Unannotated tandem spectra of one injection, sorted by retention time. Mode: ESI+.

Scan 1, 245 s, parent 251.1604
data <- data.frame(x = c(93.071, 96.995, 107.089, 111.046, 123.119, 126.095, 133.064, 135.112, 139.111, 160.829, 161.109, 163.037, 169.026, 175.104, 187.133, 188.097, 189.148, 189.175, 232.092, 233.156, 234.153, 236.174, 239.910, 244.097, 247.078, 249.054, 251.157),
  i = c(28, 32, 65, 36, 38, 33, 24, 17, 20, 45, 18, 25, 18, 35, 37, 24, 21, 33, 39, 25, 36, 35, 33, 34, 39, 15, 100))

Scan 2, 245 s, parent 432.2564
data <- data.frame(x = c(93.071, 119.083, 121.039, 125.094, 135.075, 137.098, 143.104, 145.047, 154.121, 173.121, 181.040, 199.084, 217.141, 227.092, 235.094, 236.076, 237.180, 244.154, 245.142, 252.197, 307.143, 340.115, 371.212, 413.274, 414.239, 415.258, 419.344, 432.258),
  i = c(57, 50, 56, 49, 49, 54, 49, 52, 50, 51, 57, 62, 50, 53, 56, 49, 61, 83, 65, 49, 50, 52, 49, 61, 100, 52, 50, 60))

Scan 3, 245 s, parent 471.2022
data <- data.frame(x = c(89.061, 147.081, 157.057, 161.099, 177.116, 177.148, 186.109, 187.067, 190.092, 197.074, 197.956, 207.081, 210.142, 235.074, 280.154, 281.140, 287.151, 309.151, 310.151, 310.178, 341.139, 359.141, 361.159, 400.191, 404.198, 435.217, 437.884, 469.221),
  i = c(12, 12, 12, 22, 12, 11, 13, 26, 12, 16, 13, 18, 15, 14, 12, 14, 14, 100, 28, 14, 12, 13, 16, 15, 13, 18, 12, 18))

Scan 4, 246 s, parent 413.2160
data <- data.frame(x = c(111.081, 121.101, 125.060, 135.085, 137.060, 153.062, 169.116, 171.094, 175.059, 181.118, 203.127, 207.154, 213.118, 219.164, 226.081, 227.125, 247.150, 251.128, 284.199, 293.209, 295.149, 297.068, 331.088, 337.200, 359.152, 377.915, 378.213, 411.208),
  i = c(62, 51, 56, 53, 51, 61, 97, 61, 54, 62, 53, 53, 58, 68, 57, 100, 52, 53, 55, 57, 55, 70, 66, 84, 62, 53, 61, 99))

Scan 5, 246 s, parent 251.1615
data <- data.frame(x = c(90.980, 99.046, 123.082, 125.091, 127.075, 131.088, 133.101, 140.150, 143.993, 147.127, 159.128, 161.129, 163.113, 169.137, 171.076, 175.059, 177.074, 178.076, 186.058, 190.155, 196.134, 200.118, 205.032, 215.157, 235.164, 238.090, 239.073, 242.088),
  i = c(46, 71, 100, 66, 70, 56, 74, 44, 54, 49, 81, 55, 59, 77, 69, 56, 69, 53, 55, 62, 49, 51, 44, 65, 63, 48, 58, 61))

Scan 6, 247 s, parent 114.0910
data <- data.frame(x = c(96.082, 114.091),
  i = c(7, 100))

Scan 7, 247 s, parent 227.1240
data <- data.frame(x = c(93.070, 99.050, 127.104, 141.090, 145.102, 146.090, 149.098, 150.101, 161.999, 183.152, 186.185, 192.179, 195.119, 195.989, 199.823, 203.099, 208.104, 209.063, 209.158, 215.084, 227.127),
  i = c(18, 18, 15, 11, 16, 19, 14, 18, 12, 11, 21, 8, 27, 18, 2, 23, 22, 18, 18, 21, 100))

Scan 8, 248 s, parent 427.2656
data <- data.frame(x = c(113.060, 124.081, 143.071, 160.061, 166.123, 167.014, 167.083, 167.971, 170.103, 171.117, 177.090, 178.998, 227.176, 237.083, 243.145, 247.132, 291.144, 315.121, 325.187, 340.182, 362.116, 373.723, 375.859, 394.167, 410.353, 411.283, 416.103, 427.263),
  i = c(25, 24, 27, 23, 25, 23, 25, 33, 34, 25, 32, 22, 22, 24, 30, 28, 25, 23, 24, 29, 23, 28, 23, 27, 24, 26, 25, 100))

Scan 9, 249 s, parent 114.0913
data <- data.frame(x = c(113.074, 113.964, 114.091, 114.153),
  i = c(17, 16, 100, 4))

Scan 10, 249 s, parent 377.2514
data <- data.frame(x = c(93.075, 95.086, 97.103, 100.044, 109.065, 143.109, 156.100, 161.134, 176.078, 181.089, 193.116, 193.139, 202.086, 212.054, 217.150, 219.082, 231.052, 245.064, 261.041, 279.130, 294.174, 309.699, 313.211, 319.136, 350.168, 359.245, 360.227, 360.251),
  i = c(18, 20, 16, 17, 16, 38, 17, 17, 17, 16, 16, 22, 17, 17, 17, 18, 17, 17, 16, 17, 23, 17, 28, 16, 17, 100, 30, 18))

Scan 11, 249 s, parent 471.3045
data <- data.frame(x = c(87.040, 89.054, 124.123, 145.095, 161.099, 185.083, 199.042, 210.125, 213.115, 245.113, 245.145, 262.063, 277.105, 289.213, 292.121, 300.081, 309.199, 322.260, 324.233, 326.205, 371.215, 407.173, 409.238, 424.150, 437.254, 448.013, 469.178, 469.278),
  i = c(25, 29, 29, 27, 27, 25, 30, 29, 26, 24, 28, 27, 25, 30, 29, 27, 27, 27, 24, 24, 100, 30, 25, 28, 28, 27, 31, 24))

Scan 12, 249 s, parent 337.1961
data <- data.frame(x = c(87.040, 109.063, 142.845, 143.085, 177.048, 185.088, 186.098, 202.100, 203.104, 217.077, 231.049, 239.128, 243.079, 251.122, 276.123, 277.052, 284.832, 291.177, 292.114, 296.182, 303.167, 307.136, 310.154, 312.666, 319.110, 320.148, 335.188, 337.198),
  i = c(14, 13, 14, 18, 15, 16, 14, 16, 14, 16, 15, 13, 13, 15, 13, 15, 16, 17, 16, 14, 13, 18, 18, 14, 16, 14, 17, 100))

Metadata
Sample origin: Homo sapiens
MS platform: maXis
Extract: ethanol-water (1:1)
Method: C18 reverse phase, ESI positive, maXis Impact HD
Clinical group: healthy
Material: skin swab, thumb
Project: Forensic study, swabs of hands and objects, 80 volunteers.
